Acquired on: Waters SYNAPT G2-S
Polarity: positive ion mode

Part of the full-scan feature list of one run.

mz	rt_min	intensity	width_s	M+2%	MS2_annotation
732.2997	10.59	2.0e3	38	-
743.6648	10.59	1.9e3	41	-
717.0577	10.59	1.9e3	24	-
791.9150	10.59	1.9e3	33	-
773.5079	10.65	3.6e3	93	-
818.5287	10.65	3.5e3	33	-
787.4962	10.65	3.2e3	63	-
844.5459	10.65	3.1e3	38	-
724.4753	10.65	2.7e3	37	-
788.2904	10.65	2.7e3	33	-
693.4487	10.65	2.5e3	33	-
754.8829	10.65	2.3e3	21	-
667.4254	10.65	2.2e3	74	-
764.8780	10.65	2.1e3	49	-
781.9947	10.65	2.1e3	58	-
805.9009	10.65	1.9e3	21	-
724.2839	10.65	1.9e3	38	-
831.1280	10.65	1.8e3	41	-
801.3127	10.65	1.7e3	34	-
747.4865	10.73	4.2e3	58	-
834.5441	10.73	3.3e3	25	-
724.4586	10.73	3.2e3	45	-
758.5021	10.73	3.1e3	55	-
789.5032	10.73	2.9e3	21	-
748.2986	10.73	2.8e3	29	-
783.5084	10.73	2.3e3	29	-
758.6751	10.73	2.2e3	54	-
762.3010	10.73	2.1e3	37	-
763.6881	10.73	1.9e3	34	-
791.4931	10.73	1.8e3	29	-
834.5985	10.79	2.1e4	33	20	C48H85NO8P+
798.5159	10.79	4.0e3	58	-
731.4552	10.79	3.3e3	61	-
682.4326	10.79	2.5e3	51	-
738.4758	10.79	2.4e3	53	-
715.4639	10.79	2.3e3	58	-
841.5391	10.79	2.3e3	70	-
806.5642	10.87	2.1e4	29	-
741.4685	10.93	4.4e3	63	-
740.4817	10.93	3.9e3	82	-
727.4680	10.93	3.4e3	41	-
768.4933	10.93	3.0e3	50	-
797.5342	10.93	2.8e3	46	-
653.4092	10.93	2.6e3	34	-
810.5343	10.93	1.9e3	58	-
765.3049	10.93	1.8e3	16	-
808.7015	10.93	1.8e3	21	-
778.4925	11.01	3.4e3	29	-
716.4557	11.01	3.3e3	63	-
785.5035	11.01	3.2e3	29	-
829.5263	11.01	3.2e3	83	-
743.4621	11.01	3.1e3	29	-
752.4860	11.01	3.0e3	41	-
710.4607	11.01	2.9e3	44	-
748.6841	11.01	2.6e3	21	-
817.5310	11.01	2.6e3	20	-
789.5098	11.01	2.5e3	25	-
756.4908	11.01	2.5e3	54	-
778.8973	11.01	2.4e3	24	-
836.5250	11.01	2.4e3	54	-
766.2930	11.01	2.2e3	25	-
665.4149	11.01	2.0e3	29	-
754.6426	11.01	1.8e3	33	-
752.8758	11.01	1.8e3	34	-
669.4280	11.01	1.8e3	25	-
826.0259	11.01	1.7e3	21	-
748.4719	11.07	2.9e3	63	-
766.4925	11.07	2.8e3	37	-
820.3159	11.07	2.1e3	24	-
692.4532	11.07	1.8e3	16	-
843.5307	11.07	1.7e3	37	-
760.4911	11.13	3.6e3	58	-
730.4668	11.13	2.5e3	63	-
441.2970	11.13	2.5e3	29	-
733.4640	11.13	2.4e3	29	-
704.4480	11.13	2.4e3	49	-
740.2771	11.13	2.0e3	20	-
753.4702	11.13	1.9e3	37	-
835.5504	11.13	1.9e3	41	-
735.4534	11.13	1.8e3	34	-
812.5113	11.13	1.8e3	53	-
756.4695	11.13	1.8e3	24	-
748.4924	11.13	1.8e3	37	-
699.4546	11.13	1.7e3	20	-
312.3261	11.21	1.5e6	17	-
773.2831	11.21	1.9e3	20	-
807.5046	11.27	2.0e3	36	-
685.4429	11.27	1.8e3	29	-
811.5208	11.35	2.3e3	49	-
785.4868	11.35	1.8e3	29	-
726.6516	11.35	1.7e3	41	-
697.4425	11.41	2.6e3	20	-
792.5115	11.41	2.4e3	61	-
777.4926	11.41	2.1e3	34	-
821.5270	11.41	1.8e3	24	-
746.4712	11.41	1.8e3	44	-
738.4628	11.49	3.8e3	24	-
762.4836	11.49	3.4e3	63	-
751.4922	11.49	2.8e3	25	-
768.4823	11.49	2.4e3	29	-
